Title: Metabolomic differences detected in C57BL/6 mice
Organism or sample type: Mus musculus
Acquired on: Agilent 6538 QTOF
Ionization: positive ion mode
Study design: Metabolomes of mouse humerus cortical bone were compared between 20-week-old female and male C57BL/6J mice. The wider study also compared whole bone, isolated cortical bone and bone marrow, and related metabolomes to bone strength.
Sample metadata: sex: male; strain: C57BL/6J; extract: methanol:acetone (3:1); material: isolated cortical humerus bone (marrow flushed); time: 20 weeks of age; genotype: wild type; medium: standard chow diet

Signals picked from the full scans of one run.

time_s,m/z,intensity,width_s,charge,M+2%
1295,126.961,2.1e3,14,-,-
1295,131.927,2.0e3,15,-,-
1296,137.106,2.1e3,11,-,-
1300,267.119,1.2e3,15,-,-
1301,114.088,1.4e3,63,-,-
1303,166.128,1.3e3,20,-,-
1303,115.960,1.2e3,19,-,-
1304,100.953,7.9e3,33,-,-
1305,114.955,1.9e3,26,-,-
1305,289.125,1.1e3,8,-,-
1308,285.276,1.8e3,19,-,-
1308,236.156,1.2e3,8,-,-
1312,128.956,1.1e3,11,-,-
1314,331.204,1.1e3,7,-,-
1315,200.950,1.9e3,15,-,-
1315,334.879,1.5e3,19,-,-
1318,142.945,1.9e3,15,-,-
1318,173.076,1.5e3,52,-,-
1319,249.899,1.3e3,15,-,-
1319,144.062,1.2e3,10,-,-
1319,791.701,1.2e3,10,-,-
1319,256.255,1.1e3,27,-,-
1320,818.721,1.6e3,11,-,-
1320,151.117,1.3e3,8,-,-
1320,132.099,1.3e3,23,-,-
1320,961.655,1.1e3,15,-,-
1322,164.925,7.8e3,26,-,-
1322,362.897,4.6e3,19,-,-
1322,590.809,3.3e3,14,-,-
1322,353.256,1.8e3,12,-,-
1322,565.779,1.7e3,20,-,-
1322,675.787,1.5e3,12,-,-
1322,820.712,1.5e3,11,-,-
1322,297.164,1.4e3,44,-,-
1322,252.893,1.4e3,29,-,-
1322,592.797,1.1e3,14,-,-
1323,277.917,5.8e3,19,-,-
1323,335.872,5.1e3,20,-,-
1323,505.829,3.7e3,14,-,-
1323,439.812,2.1e3,11,-,-
1323,422.846,1.7e3,11,-,-
1323,480.811,1.4e3,11,-,-
1323,223.878,1.3e3,30,-,-
1323,617.824,1.3e3,12,-,-
1323,507.825,1.3e3,20,-,-
1323,903.693,1.2e3,15,-,-
1323,735.736,1.2e3,20,-,-
1323,194.112,1.1e3,16,-,-
1323,592.806,1.1e3,18,-,-
1323,504.828,1.1e3,14,-,-
1325,447.872,2.8e3,12,-,-
1325,478.807,2.6e3,15,-,-
1325,648.760,2.5e3,16,-,-
1325,563.787,2.3e3,18,-,-
1325,393.833,2.2e3,16,-,-
1325,532.853,1.7e3,8,-,-
1325,451.788,1.5e3,15,-,-
1325,413.891,1.4e3,27,-,-
1325,524.791,1.2e3,8,-,-
1325,556.823,1.2e3,15,-,-
1326,192.941,5.9e3,20,-,-
1326,420.853,4.1e3,16,-,-
1326,165.922,3.1e3,23,-,-
1326,310.855,2.8e3,14,-,-
1326,337.870,2.4e3,19,-,-
1326,161.101,1.9e3,14,-,-
1326,110.056,1.8e3,12,-,-
1326,706.718,1.3e3,16,-,-
1326,105.068,1.2e3,18,-,-
1326,625.741,1.2e3,14,-,-
1327,250.900,3.9e3,26,-,-
1327,308.853,3.5e3,18,-,-
1327,438.194,2.2e3,10,-,-
1327,269.860,1.6e3,29,-,-
1327,354.840,1.5e3,15,-,-
1327,225.875,1.4e3,11,-,-
1327,536.769,1.2e3,19,-,-
1329,158.066,1.9e3,23,-,-
1329,395.830,1.5e3,20,-,-
1329,283.833,1.2e3,23,-,-
1329,345.902,1.1e3,19,-,-
1330,153.116,2.7e3,27,-,-
1330,260.925,1.9e3,38,-,-
1330,172.089,1.9e3,33,-,-
1330,193.159,1.1e3,34,-,-
1331,174.143,3.4e3,45,-,-
1333,318.884,1.5e3,22,-,-
1333,116.102,1.5e3,35,-,-
1333,167.917,1.2e3,29,-,-
1333,549.861,1.1e3,12,-,-
1334,233.906,3.0e3,22,-,-
1334,140.103,1.4e3,16,-,-
1334,328.917,1.3e3,30,-,-
1335,151.121,3.7e3,19,-,-
1335,338.337,2.3e3,29,-,-
1335,270.969,2.1e3,4,-,-
1335,306.158,1.4e3,14,-,-
1335,233.072,1.2e3,29,-,-
1337,175.118,2.7e3,26,-,-
1337,259.108,2.6e3,34,-,-
1337,349.182,1.7e3,16,-,-
1337,180.147,1.6e3,30,-,-
1337,365.127,1.2e3,16,-,-
1338,161.101,2.8e3,23,-,-
1338,175.952,2.5e3,42,-,-
1338,301.895,1.6e3,42,-,-
1338,454.861,1.3e3,29,-,-
1338,556.848,1.3e3,8,-,-
1338,447.290,1.2e3,29,-,-
1338,365.133,1.2e3,30,-,-
1340,206.890,2.4e3,44,-,-
1340,164.929,2.3e3,12,-,-
1340,464.885,2.1e3,14,-,-
1340,271.147,1.3e3,19,-,-
1341,305.154,5.7e3,72,-,-
1341,453.164,2.2e3,15,-,-
1341,128.952,2.0e3,19,-,-
1341,399.298,1.2e3,18,-,-
1341,631.802,1.2e3,19,-,-
1341,288.150,1.2e3,10,-,-
1341,270.311,1.2e3,14,-,-
1341,267.113,1.1e3,22,-,-
1342,311.923,2.5e3,38,-,-
1342,438.187,2.4e3,20,1,-
1342,413.261,1.8e3,31,-,-
1342,600.860,1.2e3,10,-,-
1342,343.216,1.2e3,29,-,-
1344,336.925,4.4e3,7,-,-
1344,295.147,2.9e3,56,-,-
1344,298.340,1.9e3,53,-,-
1344,203.061,1.5e3,16,-,-
1344,165.135,1.5e3,30,-,-
1344,326.373,1.4e3,40,-,-
1344,286.900,1.3e3,26,-,-
1344,148.932,1.3e3,15,-,-
1344,590.826,1.1e3,15,-,-
1345,161.106,2.2e3,37,-,-
1345,128.948,1.7e3,20,-,-
1345,862.779,1.6e3,33,-,-
1345,385.287,1.5e3,29,-,-
1345,149.110,1.3e3,14,-,-
1345,668.610,1.2e3,15,-,-
1346,550.620,5.4e3,44,-,-
1346,420.882,3.9e3,11,-,-
1346,369.258,1.7e3,8,-,-
1346,658.817,1.5e3,26,-,-
1346,494.558,1.3e3,54,-,-
1346,1023.735,1.2e3,12,-,-
1348,379.913,3.4e3,34,-,-
1348,505.852,2.1e3,38,-,-
1348,522.849,1.7e3,8,-,-
1348,218.103,1.5e3,87,-,-
1348,563.812,1.5e3,37,-,-
1348,427.839,1.3e3,27,-,-
1349,699.783,1.4e3,26,-,-
1349,185.887,1.4e3,38,-,-
1349,199.125,1.3e3,31,-,-
1349,726.802,1.3e3,22,-,-
1349,439.863,1.2e3,38,-,-
1349,590.835,1.2e3,18,-,-
1349,565.812,1.1e3,10,-,-
1350,437.867,3.2e3,50,-,-
1350,551.624,2.3e3,53,-,-
1350,668.844,1.5e3,33,-,-
1350,453.157,1.5e3,16,-,-
1350,794.787,1.4e3,12,-,-
1350,113.105,1.3e3,54,-,-
1350,242.933,1.2e3,11,-,-
1350,548.818,1.1e3,22,-,-
1352,522.586,3.6e3,25,1,-
1352,162.992,3.3e3,29,-,-
1352,368.417,2.8e3,83,-,-
1352,165.139,2.0e3,18,-,-
1352,273.160,1.6e3,33,-,-
1352,696.640,1.2e3,30,-,-
1353,198.125,4.5e3,72,-,-
1353,303.135,1.8e3,37,-,-
1353,495.827,1.1e3,12,-,-
1353,887.770,1.1e3,65,-,-
1353,191.024,1.1e3,31,-,-
1355,285.329,4.0e3,42,-,-
1355,213.144,2.9e3,19,-,-
1355,268.257,2.1e3,116,-,-
1355,812.830,1.6e3,20,-,-
1355,333.144,1.5e3,26,-,-
1355,903.748,1.3e3,60,-,-
1355,1040.723,1.1e3,23,-,-
1356,213.139,2.7e3,49,-,-
1356,573.840,2.6e3,40,-,-
1356,284.907,2.5e3,84,-,-
1356,462.862,2.2e3,46,-,-
1356,410.847,2.1e3,69,-,-
1356,269.985,1.1e3,20,-,-
1357,557.874,2.3e3,26,-,-
1357,430.382,1.7e3,84,-,-
1357,896.796,1.7e3,16,1,-
1357,260.942,1.4e3,8,-,-
1357,551.346,1.4e3,23,-,-
1357,326.889,1.3e3,45,-,-
1357,835.761,1.3e3,29,-,-
